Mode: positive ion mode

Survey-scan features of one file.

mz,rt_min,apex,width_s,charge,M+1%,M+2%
114.970,0.11,2.0e1,4,-,-,-
182.966,0.12,1.5e1,6,-,-,-
117.937,0.14,3.3e1,6,-,-,-
107.950,0.14,1.3e1,14,-,-,-
142.964,0.16,1.4e1,5,-,-,-
117.933,0.17,3.2e1,5,-,-,-
186.957,0.19,4.2e1,6,-,-,-
156.965,0.19,1.2e1,8,-,-,-
114.075,0.19,1.3e1,4,-,-,-
145.931,0.24,3.8e1,12,-,-,-
112.959,0.24,1.5e1,10,-,-,-
118.944,0.26,1.9e1,4,-,-,-
115.964,0.29,1.2e1,5,-,-,-
182.967,0.30,1.7e1,4,-,-,-
303.882,0.32,1.2e1,3,-,-,-
186.958,0.35,4.3e1,8,-,-,-
142.956,0.36,1.4e1,3,-,-,-
117.940,0.37,2.7e1,4,-,-,-
112.959,0.37,1.7e1,5,-,-,-
113.962,0.41,3.6e1,5,-,-,-
118.944,0.42,2.1e1,10,-,-,-
112.955,0.43,1.5e1,5,-,-,-
159.963,0.43,1.1e1,4,-,-,-
135.945,0.44,1.9e1,5,-,-,-
143.961,0.46,3.5e1,22,-,-,-
135.948,0.49,1.6e1,3,-,-,-
117.934,0.50,2.8e1,4,-,-,-
118.939,0.55,1.6e1,5,-,-,-
128.953,0.56,5.0e1,39,-,-,-
112.963,0.58,1.1e1,5,-,-,-
107.952,0.59,1.5e1,4,-,-,-
143.962,0.63,3.0e1,5,-,-,-
241.883,0.63,2.2e1,6,-,-,-
142.956,0.63,1.3e1,4,-,-,-
118.944,0.64,1.9e1,4,-,-,-
113.965,0.65,5.8e1,8,-,-,-
117.939,0.65,3.6e1,8,-,-,-
135.943,0.66,1.8e1,6,-,-,-
146.165,0.68,2.3e1,3,-,-,-
525.907,0.69,3.8e1,4,-,-,-
297.941,0.69,2.7e1,3,-,-,-
412.923,0.70,6.1e1,3,-,-,-
296.945,0.70,5.6e1,4,-,-,-
441.874,0.70,4.9e1,3,-,-,-
555.856,0.70,3.5e1,4,-,-,-
446.831,0.70,2.9e1,2,-,-,-
110.267,0.70,2.7e1,3,-,-,-
558.842,0.70,2.6e1,3,-,-,-
233.921,0.70,2.1e1,4,-,-,-
447.816,0.70,1.8e1,4,-,-,-
872.807,0.70,1.2e1,2,-,-,-
133.000,0.71,3.9e1,4,-,-,-
300.901,0.71,3.9e1,4,-,-,-
450.899,0.71,3.9e1,3,-,-,-
105.004,0.71,3.5e1,3,-,-,-
116.988,0.71,3.3e1,3,-,-,-
232.927,0.71,3.2e1,4,-,-,-
100.026,0.72,5.5e1,5,-,-,-
215.915,0.72,3.9e1,4,-,-,-
242.001,0.72,3.5e1,3,-,-,-
153.037,0.72,2.2e1,3,-,-,-
131.036,0.72,1.4e1,3,-,-,-
149.955,0.73,2.7e1,4,-,-,-
152.037,0.73,2.5e1,4,-,-,-
484.838,0.74,1.5e1,4,-,-,-
510.782,0.77,5.5e1,3,-,-,-
846.621,0.77,3.3e1,4,-,-,-
1089.481,0.78,6.6e1,3,-,-,-
955.543,0.78,6.4e1,3,-,-,-
1302.385,0.78,6.3e1,3,-,-,-
1124.468,0.78,6.2e1,3,-,-,-
1217.416,0.78,5.1e1,3,-,-,-
912.583,0.78,2.8e1,2,-,-,-
952.518,0.79,6.0e1,3,-,-,-
1368.353,0.79,5.9e1,3,-,-,-
1386.352,0.79,5.5e1,3,-,-,-
1204.419,0.79,5.0e1,3,-,-,-
1282.397,0.79,4.7e1,2,-,-,-
1224.402,0.79,4.6e1,3,-,-,-
1073.491,0.79,3.8e1,4,-,-,-
714.654,0.79,5.8e1,4,-,-,-
293.855,0.79,4.1e1,3,-,-,-
448.750,0.80,5.4e1,4,-,-,-
296.071,0.83,5.2e1,3,-,-,-
177.062,0.86,3.6e1,3,-,-,-
118.086,0.87,6.3e1,2,-,-,-
202.955,0.88,2.8e1,3,-,-,-
130.965,0.88,2.0e1,3,-,-,-
314.990,0.89,1.3e1,5,-,-,-
161.093,0.92,5.6e1,3,-,-,-
351.070,0.92,1.8e1,4,-,-,-
462.190,0.93,5.0e1,4,-,-,-
157.011,0.93,3.1e1,5,-,-,-
120.067,0.93,2.2e1,5,-,-,-
360.148,0.94,5.4e1,3,-,-,-
115.040,0.94,5.2e1,5,-,-,-
134.047,0.94,5.1e1,4,-,-,-
713.198,0.94,5.1e1,3,-,-,-
432.174,0.94,3.3e1,3,-,-,-
448.174,0.94,3.2e1,5,-,-,-
